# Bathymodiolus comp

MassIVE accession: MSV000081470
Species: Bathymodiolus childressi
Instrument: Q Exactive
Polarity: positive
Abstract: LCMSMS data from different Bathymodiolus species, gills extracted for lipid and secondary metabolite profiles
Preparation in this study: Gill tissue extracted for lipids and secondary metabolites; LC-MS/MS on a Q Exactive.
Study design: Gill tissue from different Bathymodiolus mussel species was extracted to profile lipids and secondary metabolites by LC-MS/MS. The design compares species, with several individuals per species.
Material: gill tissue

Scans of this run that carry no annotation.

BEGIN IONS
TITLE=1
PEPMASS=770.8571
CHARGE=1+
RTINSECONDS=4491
80.9485 12
90.9771 40
158.9641 27
184.0733 28
216.9230 22
226.9515 100
307.1360 10
454.7207 10
468.7379 40
481.7583 11
482.7536 88
483.7547 14
495.7740 10
496.7701 70
497.7691 10
498.7507 21
510.7846 9
516.7593 19
530.7744 10
558.8082 10
572.8224 22
578.7954 9
END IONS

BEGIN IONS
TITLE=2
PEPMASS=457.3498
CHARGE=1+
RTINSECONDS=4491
59.0498 1
66.9141 5
80.9483 3
82.9453 1
90.9772 9
107.9672 2
129.0522 10
158.9630 1
164.9206 1
203.8811 1
219.8761 1
220.8840 3
247.9076 2
264.9096 1
265.9160 1
268.9052 1
275.9392 3
290.9640 1
294.9571 5
308.9348 1
308.9715 1
457.3492 100
END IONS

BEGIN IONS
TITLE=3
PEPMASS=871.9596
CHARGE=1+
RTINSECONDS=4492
80.9484 25
86.0971 21
90.9771 61
146.9821 23
158.9640 38
216.9228 24
226.9510 53
369.9094 5
386.0924 5
423.8319 9
437.8488 17
469.8380 7
481.8734 21
483.8555 7
494.8944 8
495.8897 100
496.8936 8
543.2385 5
621.4890 17
625.3057 5
687.4833 5
871.9535 6
END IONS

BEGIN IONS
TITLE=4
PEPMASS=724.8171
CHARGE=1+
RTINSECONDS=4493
80.9484 33
90.9771 79
158.9641 45
198.9569 21
216.9231 27
226.9517 50
440.7068 20
454.7226 74
456.6997 29
468.7375 86
482.7548 100
484.7347 30
502.7409 31
504.7800 54
518.7902 21
544.7898 32
548.6750 26
549.8098 23
562.6927 46
576.7078 44
590.7196 34
592.7010 27
END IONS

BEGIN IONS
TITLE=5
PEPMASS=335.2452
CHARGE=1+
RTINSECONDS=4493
62.9824 14
80.9484 16
82.9454 5
90.9772 17
102.9486 7
116.9640 7
118.9433 5
119.9511 6
130.9796 5
132.9586 7
203.8819 4
208.8829 5
219.8755 6
238.2164 59
239.2207 4
274.1930 100
275.1965 9
303.1411 32
308.8084 5
320.9073 8
324.8555 7
324.8992 9
END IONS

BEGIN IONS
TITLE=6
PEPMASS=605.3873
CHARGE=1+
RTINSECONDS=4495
80.9485 6
82.9453 1
90.9770 9
107.9672 1
158.9639 6
206.8943 3
216.9228 12
218.9196 1
226.9513 4
278.2429 1
389.6752 1
537.3652 1
559.1833 1
605.3873 100
END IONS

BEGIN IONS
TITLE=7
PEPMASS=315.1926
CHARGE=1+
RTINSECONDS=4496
62.9824 4
70.0658 3
84.0813 5
90.9771 6
102.9486 7
116.9643 3
119.9511 3
132.9592 3
144.9949 8
163.0055 9
197.9208 3
215.0897 4
218.1903 3
220.8833 3
254.2119 100
254.2480 52
255.1559 6
255.2145 6
255.2510 5
269.2666 32
270.2426 5
270.2706 3
END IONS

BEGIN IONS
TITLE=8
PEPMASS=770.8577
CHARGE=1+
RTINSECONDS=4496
80.9482 13
90.9770 30
158.9641 24
184.0734 24
216.9223 19
226.9515 100
307.1355 8
468.7389 41
481.7583 9
482.7537 81
483.7551 9
496.7697 67
497.7658 9
498.7492 19
510.7813 9
516.7594 19
528.7604 8
530.7755 12
558.8067 10
564.7797 9
572.8225 20
578.7945 11
END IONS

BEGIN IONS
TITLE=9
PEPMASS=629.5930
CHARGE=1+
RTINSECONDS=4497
59.0500 7
62.9825 5
80.9484 38
82.9452 11
90.9770 85
158.9643 46
216.9226 35
218.9194 6
226.9516 48
240.2320 87
240.2541 6
268.2635 100
301.1417 24
301.2852 27
302.1407 4
329.3167 30
352.8973 4
371.4432 4
374.9262 3
378.8838 3
450.0854 3
539.2777 3
END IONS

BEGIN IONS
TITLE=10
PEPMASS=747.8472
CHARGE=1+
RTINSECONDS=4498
80.9483 35
82.9455 8
90.9772 100
95.0859 12
120.9662 27
158.9639 54
164.0084 24
184.0736 7
198.9570 8
216.9221 41
226.9519 56
339.1582 9
437.1993 6
446.0450 6
491.7299 8
505.7499 13
507.7587 7
519.7644 36
541.7747 11
549.8120 23
555.7867 30
687.4762 9
END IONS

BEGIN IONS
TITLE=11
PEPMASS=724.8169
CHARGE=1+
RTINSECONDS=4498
66.9719 39
80.9484 25
90.9771 84
158.9639 47
216.9223 41
226.9515 61
454.7210 78
456.7003 22
468.7382 98
482.7546 100
484.7319 38
502.7430 36
504.7843 36
505.7525 22
546.6600 27
548.6760 29
549.8098 27
556.7167 22
560.6828 29
562.6929 46
576.7083 51
590.7201 34
END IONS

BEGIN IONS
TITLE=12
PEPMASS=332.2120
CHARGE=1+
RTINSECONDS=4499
98.9845 2
268.2632 4
269.2667 9
270.2697 32
271.2727 3
322.9027 2
332.2122 100
END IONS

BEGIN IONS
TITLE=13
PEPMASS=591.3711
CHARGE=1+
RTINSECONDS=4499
59.0394 1
62.9822 1
64.0177 1
80.9480 5
82.9453 1
90.9770 13
158.9640 7
164.9199 1
175.2061 1
203.0320 1
216.9218 4
226.9502 4
334.3036 1
387.0141 1
418.8675 1
433.2731 1
545.3607 6
591.3719 100
END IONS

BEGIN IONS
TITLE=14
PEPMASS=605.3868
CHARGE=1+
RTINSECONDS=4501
66.9459 4
80.9484 7
90.9771 8
128.9534 1
158.9642 3
206.8942 2
216.9228 13
226.9518 5
319.9413 1
441.3759 1
445.0904 1
534.6577 1
545.3651 1
605.3875 100
END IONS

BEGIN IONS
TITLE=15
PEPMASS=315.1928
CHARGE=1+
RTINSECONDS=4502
62.9824 5
80.9483 3
84.0814 3
90.9771 5
102.9485 9
116.9640 5
118.9432 3
144.9952 6
163.0058 8
197.9196 3
215.0891 4
218.1906 3
254.2118 100
254.2480 51
255.1575 6
255.2152 7
255.2512 4
268.2637 4
269.2667 31
270.2429 6
270.2703 4
END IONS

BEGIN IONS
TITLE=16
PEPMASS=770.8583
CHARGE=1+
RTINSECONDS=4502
80.9485 11
90.9770 31
158.9641 34
184.0732 26
216.9225 23
226.9516 100
307.1353 9
454.7234 10
468.7385 35
481.7572 10
482.7539 84
483.7567 8
496.7702 68
497.7669 8
498.7488 19
510.7875 10
516.7597 19
530.7755 8
558.8067 9
564.7783 8
572.8231 25
578.7985 12
END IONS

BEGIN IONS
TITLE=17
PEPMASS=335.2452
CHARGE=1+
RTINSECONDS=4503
62.9825 17
80.9485 18
82.9454 6
85.9459 6
90.9771 20
102.9485 8
103.9564 7
116.9644 8
119.9508 10
132.9588 9
144.9591 7
203.8814 7
219.8754 10
220.8839 7
238.2165 66
239.9954 6
274.1931 100
275.1971 8
303.1409 36
308.8080 8
320.9037 11
324.8996 12
END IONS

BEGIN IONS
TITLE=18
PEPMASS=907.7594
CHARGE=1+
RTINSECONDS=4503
80.9482 20
90.9771 71
146.9816 5
158.9642 45
216.9225 34
218.9205 9
226.9512 100
362.9268 14
515.9016 4
545.8988 4
572.3322 5
625.5186 6
635.7072 6
648.7211 8
649.2193 16
649.7216 31
650.2243 25
650.7220 7
651.2188 7
687.4592 5
889.3211 4
907.7719 8
END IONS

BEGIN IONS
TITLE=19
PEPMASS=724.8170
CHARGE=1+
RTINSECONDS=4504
66.9769 33
80.9484 26
90.9771 74
158.9641 43
216.9227 26
226.9515 47
440.7073 20
454.7218 75
456.7021 27
468.7392 100
482.7540 99
484.7320 31
502.7440 32
504.7815 37
505.7549 20
518.7908 23
519.7631 22
544.7904 30
562.6904 33
576.7075 43
578.6840 21
590.7233 27
END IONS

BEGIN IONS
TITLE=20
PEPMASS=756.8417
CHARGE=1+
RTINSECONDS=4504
69.0704 6
80.9484 34
82.9456 10
90.9771 100
143.1390 5
146.9820 7
158.9640 56
184.0734 74
198.9563 6
216.9237 47
218.9200 9
226.9511 64
290.8692 6
305.1585 5
339.1571 7
352.9001 8
356.1661 5
454.8780 5
455.2921 5
607.9424 6
639.2805 6
688.4825 60
END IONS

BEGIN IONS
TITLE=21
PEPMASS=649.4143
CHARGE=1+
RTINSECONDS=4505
62.9824 2
67.8951 1
80.9483 11
82.9454 3
90.9771 35
158.9641 18
171.8820 1
172.9803 3
198.9581 2
202.9391 1
216.9229 10
218.9193 2
226.9515 21
232.9063 1
240.9682 7
319.6534 1
514.8656 1
514.9411 2
603.4162 2
649.4231 100
END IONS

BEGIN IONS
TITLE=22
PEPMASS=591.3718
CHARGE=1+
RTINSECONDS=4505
80.9482 5
82.9452 1
90.8677 1
90.9771 17
95.9219 1
158.9637 7
216.9214 4
226.9515 7
279.9222 1
387.0117 1
405.8732 1
514.4449 1
545.3632 4
591.3708 100
END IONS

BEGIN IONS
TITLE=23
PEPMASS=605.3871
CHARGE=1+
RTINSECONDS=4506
62.9824 1
80.9486 6
82.9454 1
90.9773 7
158.9645 4
178.8969 1
206.8939 2
216.9227 12
226.9509 4
406.3479 1
493.2417 1
605.3875 100
END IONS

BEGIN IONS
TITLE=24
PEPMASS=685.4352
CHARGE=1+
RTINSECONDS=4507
62.9826 1
80.9484 17
82.9455 3
89.0507 1
90.9770 30
121.9185 1
158.9641 17
198.9572 2
216.9224 24
218.9196 24
226.9517 34
226.9728 2
360.0309 1
414.3231 1
498.7336 1
651.4681 1
685.4363 100
END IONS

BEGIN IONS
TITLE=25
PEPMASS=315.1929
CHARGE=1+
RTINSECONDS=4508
62.9827 5
80.9487 4
84.0816 4
90.9774 5
102.9486 7
116.9643 5
144.9948 7
163.0054 11
197.9203 2
215.0893 4
218.1919 4
240.2329 2
254.2126 100
254.2488 52
255.1579 5
255.2134 8
255.2526 4
268.2649 4
269.2668 31
270.2443 6
270.2692 3
END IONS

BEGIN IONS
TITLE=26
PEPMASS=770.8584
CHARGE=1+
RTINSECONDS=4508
80.9484 11
90.9771 40
158.9639 32
184.0737 22
216.9230 20
226.9515 100
454.7235 10
468.7391 39
481.7591 13
482.7542 88
483.7548 10
484.7397 8
496.7700 72
497.7631 10
498.7480 22
510.7837 11
516.7585 20
530.7754 10
558.8052 10
564.7800 10
572.8220 20
578.8005 11
END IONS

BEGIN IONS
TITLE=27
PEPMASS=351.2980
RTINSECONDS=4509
139.0154 11
196.9745 3
272.9826 7
274.9792 16
290.2454 100
291.2485 7
292.2618 4
336.2744 4
340.9122 3
351.2982 15
END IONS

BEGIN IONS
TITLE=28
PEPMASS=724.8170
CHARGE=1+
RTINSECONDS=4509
80.9485 28
90.9771 81
158.9642 41
198.9569 25
216.9225 30
226.9516 49
454.7230 71
456.7013 27
468.7378 100
482.7540 80
484.7318 21
502.7461 23
504.7783 33
505.7465 22
518.7936 24
519.7651 32
544.7908 22
549.8112 22
560.6840 22
562.6898 38
576.7092 46
590.7242 37
END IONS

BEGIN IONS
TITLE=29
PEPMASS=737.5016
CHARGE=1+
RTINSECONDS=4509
62.9823 1
71.8821 1
80.9485 7
82.9457 1
90.9771 22
120.9665 2
146.9821 5
158.9644 12
164.0089 2
184.0739 1
186.8697 1
198.9750 2
216.9228 8
218.9200 2
226.9515 9
232.0621 1
377.6637 1
404.1670 1
575.8516 1
578.4828 1
737.5029 100
END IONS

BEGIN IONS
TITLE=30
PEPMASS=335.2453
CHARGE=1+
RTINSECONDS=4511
62.9825 20
80.9483 18
82.9453 7
90.9771 20
102.9484 8
103.9566 8
116.9639 7
119.9513 7
130.9797 6
132.9592 9
144.9589 7
208.8835 7
219.8754 11
238.2167 67
239.9959 5
274.1931 100
275.1966 7
303.1409 36
306.8449 6
320.9028 9
324.8553 5
324.9000 12
END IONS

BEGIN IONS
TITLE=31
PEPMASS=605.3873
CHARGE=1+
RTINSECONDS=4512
80.9484 8
82.9450 1
90.9772 9
158.9641 4
164.9200 1
206.8935 3
216.9223 13
226.9519 4
231.2825 1
253.7436 1
336.7572 1
545.3564 1
550.6783 1
605.3874 100
END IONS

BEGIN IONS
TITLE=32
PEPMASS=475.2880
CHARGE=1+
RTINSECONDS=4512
80.9485 2
82.9455 1
90.9771 4
107.0493 2
135.0023 1
158.9647 1
229.9548 1
247.9657 1
276.9822 1
294.9925 1
322.9536 1
323.9241 1
339.1570 5
429.2817 6
430.2855 1
475.2823 100
END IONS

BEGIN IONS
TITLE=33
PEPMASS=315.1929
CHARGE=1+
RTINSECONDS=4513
62.9825 7
80.9484 3
84.0813 4
84.9382 3
90.9768 6
102.9488 8
116.9640 6
132.9589 4
144.9955 5
163.0056 9
215.0895 4
218.1908 3
220.8840 3
254.2120 100
254.2483 55
255.1567 6
255.2129 6
255.2517 5
269.2666 31
270.2427 5
270.2699 3
END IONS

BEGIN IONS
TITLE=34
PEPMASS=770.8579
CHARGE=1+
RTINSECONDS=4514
80.9484 10
90.9770 34
158.9641 30
184.0733 24
216.9225 23
226.9515 98
454.7233 12
468.7386 44
470.7172 8
480.7581 8
481.7557 13
482.7538 100
483.7557 11
495.7722 8
496.7697 76
498.7501 23
516.7585 19
530.7728 9
558.8055 13
564.7797 10
572.8223 24
578.7946 8
END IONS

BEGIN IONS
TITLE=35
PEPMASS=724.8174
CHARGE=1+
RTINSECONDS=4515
80.9483 25
90.9771 56
158.9636 29
216.9219 30
226.9512 40
454.7230 76
468.7375 90
482.7539 100
484.7328 20
490.7636 20
502.7436 33
504.7791 28
519.7658 26
544.7920 23
556.7147 18
560.6781 22
562.6940 42
576.7081 43
578.6876 21
590.7207 23
592.6997 19
622.7113 17
END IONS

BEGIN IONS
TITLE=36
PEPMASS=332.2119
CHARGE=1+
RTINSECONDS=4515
98.9845 2
268.2630 4
269.2666 8
270.2696 32
271.2720 3
322.9024 2
332.2119 100
END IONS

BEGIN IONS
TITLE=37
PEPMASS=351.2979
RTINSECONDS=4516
139.0155 11
196.9747 3
272.9823 7
274.9793 16
290.2452 100
291.2489 6
292.2614 3
336.2739 4
351.2986 12
END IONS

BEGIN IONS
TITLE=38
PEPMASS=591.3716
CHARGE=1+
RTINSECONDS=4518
57.0704 1
59.8942 1
62.9824 1
80.9483 6
82.9450 1
90.9771 16
158.9640 7
216.9222 5
218.9197 2
226.9516 8
545.3629 3
591.3711 100
END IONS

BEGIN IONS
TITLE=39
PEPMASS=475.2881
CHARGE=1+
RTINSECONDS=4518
62.9824 1
80.9483 2
82.9453 1
90.9771 4
107.0495 2
142.9384 1
149.0590 1
220.8841 1
261.8880 1
294.9957 1
313.1994 2
322.9509 3
323.9240 1
339.1568 5
371.2419 1
429.2819 5
430.2858 1
475.2826 100
END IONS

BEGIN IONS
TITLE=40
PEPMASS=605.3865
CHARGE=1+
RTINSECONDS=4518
62.9823 1
80.9484 6
82.9452 1
90.9771 9
128.9535 1
158.9640 5
180.1949 1
198.9190 1
206.8940 2
216.9226 10
218.9191 1
226.9507 4
244.2345 1
248.9230 1
406.1454 1
605.3873 100
END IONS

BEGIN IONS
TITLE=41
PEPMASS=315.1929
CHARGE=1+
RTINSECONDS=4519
62.9825 5
80.9483 2
84.0812 2
84.9382 5
90.9774 4
102.9484 9
116.9643 5
144.9951 6
163.0062 10
197.9201 2
254.2121 100
254.2482 50
255.1580 6
255.2151 6
255.2514 2
268.2629 2
269.2665 32
270.2433 4
270.2707 5
END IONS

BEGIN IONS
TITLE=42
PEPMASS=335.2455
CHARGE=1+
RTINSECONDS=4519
62.9825 21
80.9485 19
82.9454 6
85.9460 6
90.9772 20
102.9485 9
103.9563 7
116.9641 8
119.9509 7
130.9794 6
132.9587 7
144.9585 9
219.8750 6
220.8836 7
238.2164 71
239.9957 6
274.1932 100
275.1958 10
303.1408 34
308.8084 6
320.9048 7
324.9006 14
END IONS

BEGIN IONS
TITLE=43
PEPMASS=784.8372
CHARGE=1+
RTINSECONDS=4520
80.9483 34
81.0705 8
82.9454 9
90.9771 100
120.9666 10
158.9642 51
167.9798 7
184.0732 54
198.9746 5
216.9234 37
218.9199 11
226.9520 72
240.9661 10
488.6555 7
496.7347 22
510.7472 72
511.7480 9
524.7616 9
544.7880 7
END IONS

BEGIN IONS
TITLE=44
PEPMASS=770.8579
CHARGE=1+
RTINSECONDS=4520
66.9141 11
80.9484 12
90.9771 33
158.9644 29
184.0733 21
216.9225 21
226.9516 92
307.1350 9
468.7371 43
480.7560 9
481.7580 8
482.7540 100
483.7563 9
495.7743 9
496.7702 68
497.7687 10
498.7499 21
516.7598 24
530.7756 8
558.8051 10
572.8218 22
578.7953 8
END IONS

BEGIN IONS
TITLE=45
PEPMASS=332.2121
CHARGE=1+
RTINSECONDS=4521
98.9846 3
268.2634 4
269.2666 9
270.2697 32
271.2725 3
322.9030 2
332.2122 100
END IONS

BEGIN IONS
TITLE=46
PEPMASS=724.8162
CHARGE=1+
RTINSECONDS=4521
80.9483 29
90.9771 78
158.9639 30
216.9231 20
226.9513 57
454.7222 75
456.7039 21
468.7382 100
482.7540 92
484.7308 27
502.7464 21
504.7818 28
518.7894 23
519.7679 25
544.7894 25
549.8100 22
556.7168 32
562.6922 39
574.7026 20
576.7059 41
578.6863 24
590.7245 29
END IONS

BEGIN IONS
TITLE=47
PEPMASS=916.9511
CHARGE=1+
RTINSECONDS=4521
80.9483 17
86.0969 6
90.9770 82
146.9819 8
158.9643 57
216.9231 27
218.9212 9
226.9512 100
319.8347 8
333.8508 9
337.8440 17
351.8587 9
364.8674 6
381.8692 40
395.8858 69
409.9023 44
413.8970 8
440.7964 6
456.7897 8
470.8047 9
484.8181 6
498.8366 7
END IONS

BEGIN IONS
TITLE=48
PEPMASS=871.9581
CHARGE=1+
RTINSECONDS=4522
80.9486 16
85.1016 4
86.0970 17
90.9772 58
146.9819 38
158.9644 33
216.9233 21
226.9519 43
409.8169 6
423.8293 9
437.8504 7
439.8296 5
469.8378 8
481.8720 29
483.8502 6
493.8922 5
494.8959 8
495.8893 100
496.8877 16
553.8054 4
620.0557 5
621.4840 19
END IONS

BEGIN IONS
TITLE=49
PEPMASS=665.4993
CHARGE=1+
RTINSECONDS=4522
67.0605 6
80.9484 7
90.9771 19
130.0030 22
148.0133 100
158.9643 12
198.9569 10
216.9232 9
226.9511 15
530.6655 2
540.4748 58
541.4786 10
548.6754 6
558.4857 85
559.4878 12
562.6945 2
END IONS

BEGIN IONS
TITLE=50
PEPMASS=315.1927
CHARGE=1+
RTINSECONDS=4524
62.9824 5
70.0658 3
80.9483 4
84.0811 3
90.9771 3
102.9483 6
116.9641 4
133.9672 2
144.9949 7
163.0057 9
197.9200 3
215.0890 4
220.8845 3
254.2117 100
254.2478 53
255.2143 6
255.2510 5
268.2634 4
269.2668 27
270.2426 3
270.2696 4
END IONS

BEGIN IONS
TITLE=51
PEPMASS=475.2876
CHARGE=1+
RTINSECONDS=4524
62.9825 1
80.9484 2
82.9455 1
90.9769 3
107.0495 2
142.9390 1
149.0601 1
220.8838 1
247.9674 1
261.8869 1
294.9942 2
313.1996 1
322.9516 3
323.9234 1
339.1573 5
371.2387 1
382.8382 2
429.2821 6
430.2861 1
475.2822 100
END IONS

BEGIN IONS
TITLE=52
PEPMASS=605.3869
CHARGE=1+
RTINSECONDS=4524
62.9821 1
80.9484 7
82.9453 1
90.9771 8
158.9642 4
206.8933 1
216.9225 11
218.9182 1
226.9509 4
264.8521 1
433.7942 1
436.9388 1
496.2131 1
545.3698 1
605.3869 100
END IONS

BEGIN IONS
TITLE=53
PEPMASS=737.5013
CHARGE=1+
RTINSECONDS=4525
62.9828 1
80.9485 7
83.0864 1
86.0971 1
90.9770 23
96.9261 1
120.9662 1
146.9820 2
158.9638 10
164.0080 1
181.7793 1
198.9746 2
216.9237 7
226.9517 12
339.1594 1
376.9635 1
480.7219 1
494.7365 1
496.7219 1
537.3765 1
574.7182 1
737.5034 100
END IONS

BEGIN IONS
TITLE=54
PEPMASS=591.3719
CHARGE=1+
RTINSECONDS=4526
80.9484 7
90.9771 13
94.8836 1
158.9633 5
164.9197 1
216.9232 3
226.9499 6
373.9534 1
393.0986 1
435.8255 1
444.9648 1
455.2357 1
545.3627 5
546.3677 1
591.3706 100
END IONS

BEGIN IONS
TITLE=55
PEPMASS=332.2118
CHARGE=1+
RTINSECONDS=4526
98.9845 3
268.2631 4
269.2666 10
270.2697 32
271.2728 3
322.9027 2
332.2121 100
END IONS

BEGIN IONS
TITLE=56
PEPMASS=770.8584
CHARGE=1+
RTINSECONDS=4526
66.9184 10
90.9770 32
158.9642 32
184.0734 23
216.9223 21
226.9517 100
307.1353 13
454.7218 12
468.7386 47
481.7588 10
482.7540 96
483.7548 10
495.7729 10
496.7699 83
497.7712 12
498.7489 21
516.7576 21
530.7709 10
542.7736 10
558.8061 18
564.7805 12
572.8217 22
END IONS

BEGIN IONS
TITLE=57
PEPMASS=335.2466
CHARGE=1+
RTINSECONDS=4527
62.9825 15
80.9484 19
82.9453 7
85.9459 9
90.9771 19
102.9485 7
103.9563 6
116.9640 5
119.9511 7
132.9587 8
144.9586 7
163.0058 6
203.8815 6
219.8758 7
220.8845 6
238.2165 57
274.1932 100
275.1966 7
303.1416 31
308.8089 6
320.9045 9
324.8995 11
END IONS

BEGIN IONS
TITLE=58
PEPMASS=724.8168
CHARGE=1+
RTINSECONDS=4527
80.9484 23
90.9771 74
158.9638 38
216.9230 24
226.9516 49
440.7053 23
454.7234 84
456.7020 29
468.7384 90
482.7541 100
484.7338 27
502.7469 39
504.7794 35
519.7656 26
522.7369 24
544.7902 23
546.6656 22
548.6750 24
562.6922 54
576.7079 48
578.6841 29
590.7233 34
END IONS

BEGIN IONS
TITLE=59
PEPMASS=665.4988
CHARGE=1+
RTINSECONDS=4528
67.0611 7
80.9482 7
90.9771 20
101.9721 2
130.0030 18
148.0133 100
158.9642 10
198.9569 9
216.9221 8
226.9519 16
540.4748 59
541.4774 8
546.6609 4
548.6782 6
558.4853 82
559.4903 14
END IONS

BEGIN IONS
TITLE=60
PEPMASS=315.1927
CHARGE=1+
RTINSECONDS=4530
62.9824 5
66.9581 7
80.9483 3
84.0814 6
90.9770 4
102.9486 8
116.9640 6
144.9950 5
163.0055 9
197.9200 3
215.0889 4
220.8837 3
240.2316 3
254.2117 100
254.2478 47
255.1569 5
255.2146 7
255.2512 3
268.2623 4
269.2667 28
270.2426 6
270.2705 3
END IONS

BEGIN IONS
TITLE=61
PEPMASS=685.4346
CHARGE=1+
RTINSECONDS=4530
62.9823 1
80.9485 11
82.9454 6
90.9771 25
107.9684 1
135.1173 1
158.9639 21
197.9422 1
198.9577 1
208.8923 4
208.9121 2
216.9227 24
218.9195 18
226.9515 31
343.3196 1
355.1581 1
468.3228 1
685.4357 100
END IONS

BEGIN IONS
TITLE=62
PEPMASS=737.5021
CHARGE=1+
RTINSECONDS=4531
57.0709 1
62.9825 1
80.9486 4
86.0970 1
90.9770 18
120.9667 1
158.9641 11
164.0088 2
184.0745 1
198.9575 1
198.9748 3
216.9230 5
218.9202 2
226.9516 14
454.3646 1
494.7328 1
545.1275 1
595.4655 1
596.4780 1
682.1487 1
716.8123 1
737.5026 100
END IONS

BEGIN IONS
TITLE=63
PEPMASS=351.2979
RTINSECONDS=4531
139.0154 10
196.9741 4
272.9815 7
274.9785 13
290.2453 100
291.2482 8
292.2621 4
336.2766 5
351.2987 11
END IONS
